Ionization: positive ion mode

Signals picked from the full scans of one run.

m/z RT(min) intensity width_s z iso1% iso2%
408.792 18.38 3.3e1 12 - - -
135.945 18.38 1.3e1 9 - - -
176.972 18.38 6.1e0 6 - - -
124.974 18.38 5.1e0 5 - - -
100.507 18.39 1.4e1 7 - - -
235.876 18.39 1.1e1 4 - - -
111.024 18.42 1.1e1 5 - - -
102.015 18.42 7.4e0 4 - - -
112.962 18.43 1.7e1 10 - - -
248.861 18.44 7.1e0 3 - - -
261.866 18.44 7.1e0 5 - - -
145.932 18.45 3.5e1 11 - - -
111.972 18.45 2.0e1 4 - - -
256.889 18.45 1.3e1 5 - - -
281.055 18.45 6.1e0 4 - - -
165.981 18.45 3.0e0 4 - - -
140.960 18.46 1.5e1 5 - - -
420.793 18.47 8.1e0 4 - - -
125.961 18.48 4.1e0 4 - - -
137.971 18.49 1.3e1 3 - - -
270.888 18.49 5.6e0 4 - - -
165.447 18.49 3.0e0 5 - - -
143.960 18.49 3.8e1 11 - - -
262.856 18.49 7.1e0 4 - - -
514.800 18.51 3.0e0 3 - - -
129.958 18.52 1.0e1 4 - - -
149.949 18.52 4.1e0 4 - - -
147.941 18.52 4.1e0 5 - - -
115.974 18.53 1.4e1 4 1 14 -
338.839 18.53 1.0e1 3 - - -
100.931 18.54 1.4e1 7 - - -
100.508 18.54 6.1e0 4 - - -
111.971 18.55 1.5e1 5 - - -
163.105 18.55 6.1e0 6 - - -
153.954 18.55 6.1e0 3 - - -
276.889 18.56 7.6e0 5 - - -
144.984 18.56 6.5e0 4 - - -
147.058 18.56 3.0e0 4 - - -
193.923 18.57 1.3e1 3 - - -
135.948 18.58 2.2e1 7 - - -
